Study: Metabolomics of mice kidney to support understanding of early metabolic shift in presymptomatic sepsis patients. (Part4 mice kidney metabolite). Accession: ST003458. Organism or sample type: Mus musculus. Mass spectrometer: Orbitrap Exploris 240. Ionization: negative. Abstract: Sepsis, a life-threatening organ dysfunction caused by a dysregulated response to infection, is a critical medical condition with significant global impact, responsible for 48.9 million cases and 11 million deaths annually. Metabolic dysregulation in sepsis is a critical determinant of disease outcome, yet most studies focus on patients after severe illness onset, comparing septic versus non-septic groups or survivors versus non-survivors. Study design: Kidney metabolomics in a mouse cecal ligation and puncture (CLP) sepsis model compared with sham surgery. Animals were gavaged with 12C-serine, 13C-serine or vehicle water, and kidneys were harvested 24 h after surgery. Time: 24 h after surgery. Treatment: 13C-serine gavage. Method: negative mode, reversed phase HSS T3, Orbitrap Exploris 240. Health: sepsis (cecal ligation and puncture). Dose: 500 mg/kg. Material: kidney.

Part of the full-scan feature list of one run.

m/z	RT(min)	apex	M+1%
558.236	6.12	2.4e5	-
343.149	6.12	2.4e5	-
329.081	6.12	2.0e5	-
431.288	6.12	1.2e5	-
185.166	6.12	1.1e5	-
230.153	6.12	1.1e5	-
319.052	6.12	1.1e5	-
370.084	6.12	1.1e5	-
297.143	6.12	1.1e5	-
491.292	6.13	4.2e5	30
402.149	6.13	3.9e5	-
619.368	6.13	3.2e5	-
518.320	6.13	2.8e5	-
320.162	6.13	2.8e5	-
329.183	6.13	2.3e5	-
386.229	6.13	2.3e5	-
599.316	6.13	2.1e5	59
258.146	6.13	1.4e5	-
460.223	6.13	1.4e5	-
351.152	6.13	1.1e5	-
564.311	6.13	9.4e4	-
408.178	6.14	3.7e5	24
112.077	6.14	2.9e5	-
394.198	6.14	2.5e5	-
852.940	6.14	2.4e5	109
113.080	6.14	1.9e5	-
358.198	6.14	1.8e5	-
550.292	6.14	1.8e5	-
556.347	6.14	1.5e5	-
429.236	6.14	1.2e5	-
375.119	6.14	1.1e5	-
277.086	6.14	1.1e5	-
347.096	6.14	1.0e5	-
504.232	6.14	9.3e4	-
118.042	6.15	6.1e5	-
377.193	6.15	5.3e5	-
450.228	6.15	4.7e5	-
274.120	6.15	4.4e5	-
472.278	6.15	4.2e5	-
600.319	6.15	2.7e5	71
302.086	6.15	2.4e5	-
405.181	6.15	1.8e5	-
841.915	6.15	1.8e5	98
477.256	6.15	1.7e5	-
390.170	6.15	1.5e5	-
316.151	6.15	1.4e5	-
505.230	6.15	1.2e5	-
217.108	6.15	1.2e5	-
76.031	6.15	1.1e5	-
832.347	6.16	7.3e5	94
420.263	6.16	5.1e5	-
875.863	6.16	3.9e5	91
378.167	6.16	3.8e5	-
385.257	6.16	3.5e5	-
350.172	6.16	3.3e5	-
530.356	6.16	2.8e5	-
642.322	6.16	2.8e5	-
774.355	6.16	2.7e5	88
394.162	6.16	2.6e5	-
485.225	6.16	2.5e5	-
349.013	6.16	2.3e5	-
414.185	6.16	2.3e5	-
364.188	6.16	2.3e5	-
489.293	6.16	2.2e5	-
629.315	6.16	2.1e5	-
398.187	6.16	1.7e5	-
179.046	6.16	1.5e5	-
304.085	6.16	1.5e5	-
348.005	6.16	1.3e5	-
336.170	6.16	1.2e5	-
275.023	6.16	1.1e5	-
511.325	6.16	1.1e5	-
187.061	6.17	7.0e5	-
403.184	6.17	6.9e5	-
712.437	6.17	4.6e5	34
318.167	6.17	4.2e5	-
372.214	6.17	4.2e5	-
346.209	6.17	3.6e5	-
552.782	6.17	3.5e5	60
162.023	6.17	3.1e5	-
451.169	6.17	2.8e5	-
366.215	6.17	2.4e5	-
300.204	6.17	2.2e5	-
128.035	6.17	2.2e5	-
251.070	6.17	1.4e5	-
525.766	6.17	1.2e5	91
407.207	6.17	1.0e5	-
308.117	6.17	1.0e5	-
859.407	6.18	5.1e5	89
380.146	6.18	3.9e5	17
354.144	6.18	1.8e5	-
783.474	6.18	1.8e5	-
173.082	6.18	1.5e5	-
148.044	6.18	9.1e4	-
572.271	6.18	9.0e4	-
509.213	6.19	3.9e5	28
473.228	6.19	2.7e5	-
427.220	6.19	2.3e5	-
551.245	6.19	2.1e5	-
380.031	6.19	2.0e5	-
336.157	6.19	1.6e5	-
554.284	6.19	1.6e5	-
498.197	6.19	1.5e5	-
536.233	6.19	1.4e5	-
142.051	6.19	1.3e5	-
430.231	6.19	1.2e5	-
493.228	6.19	1.1e5	-
460.155	6.19	1.0e5	-
592.233	6.19	1.0e5	-
212.093	6.20	6.5e5	16
359.194	6.20	6.4e5	22
221.093	6.20	5.7e5	-
538.289	6.20	4.5e5	-
432.235	6.20	3.6e5	-
364.036	6.20	3.3e5	-
568.298	6.20	2.8e5	-
466.208	6.20	2.8e5	19
666.347	6.20	2.7e5	-
338.149	6.20	2.6e5	-
710.385	6.20	2.4e5	-
214.100	6.20	2.4e5	-
416.165	6.20	2.2e5	-
307.094	6.20	2.1e5	-
544.224	6.20	1.9e5	-
306.146	6.20	1.8e5	-
365.044	6.20	1.8e5	-
730.359	6.20	1.8e5	74
354.008	6.20	1.7e5	-
437.252	6.20	1.7e5	-
399.189	6.20	1.6e5	-
746.420	6.20	1.5e5	-
775.323	6.20	1.5e5	80
333.107	6.20	1.3e5	-
274.986	6.20	1.2e5	-
500.236	6.20	1.2e5	-
355.015	6.20	1.1e5	-
331.104	6.20	1.0e5	-
442.304	6.20	9.6e4	-
625.321	6.20	9.4e4	-
319.984	6.20	9.0e4	-
770.851	6.22	4.2e5	87
99.045	6.22	4.0e5	-
436.197	6.22	3.9e5	31
470.226	6.22	3.9e5	29
316.152	6.22	3.6e5	-
360.178	6.22	3.3e5	-
514.213	6.22	3.2e5	-
386.155	6.22	2.3e5	-
188.035	6.22	2.2e5	-
259.130	6.22	2.0e5	-
371.230	6.22	1.9e5	-
530.283	6.22	1.8e5	-
400.220	6.22	1.8e5	-
463.217	6.22	1.6e5	-
143.035	6.22	1.6e5	-
910.502	6.22	1.5e5	117
614.352	6.22	1.5e5	-
887.499	6.22	1.0e5	98
143.071	6.22	9.5e4	-
733.388	6.22	9.0e4	61
582.362	6.23	6.8e5	29
656.298	6.23	4.8e5	89
392.183	6.23	4.7e5	-
388.173	6.23	3.0e5	-
517.288	6.23	2.6e5	-
76.031	6.23	1.5e5	-
74.025	6.23	1.5e5	-
445.231	6.23	1.5e5	-
429.161	6.23	1.4e5	-
500.199	6.23	1.2e5	-
457.192	6.23	9.0e4	-
501.218	6.24	6.4e5	19
423.202	6.24	4.3e5	19
574.303	6.24	2.6e5	-
387.225	6.24	2.0e5	-
551.197	6.24	1.7e5	-
422.092	6.24	1.7e5	-
274.076	6.24	1.6e5	-
735.332	6.24	1.6e5	84
450.220	6.24	1.6e5	-
473.185	6.24	1.4e5	-
373.209	6.24	1.2e5	-
450.150	6.24	1.1e5	-
374.157	6.24	9.9e4	-
292.086	6.24	9.5e4	-
202.109	6.24	9.4e4	-
330.167	6.25	5.4e5	19
322.118	6.25	3.6e5	-
436.134	6.25	3.1e5	-
288.157	6.25	2.9e5	-
406.050	6.25	2.7e5	-
400.134	6.25	2.7e5	-
671.410	6.25	2.3e5	-
278.115	6.25	2.1e5	-
432.192	6.25	1.7e5	-
254.115	6.25	1.6e5	-
324.133	6.25	1.5e5	-
564.307	6.25	1.5e5	33
231.087	6.25	1.4e5	-
396.021	6.25	1.1e5	-
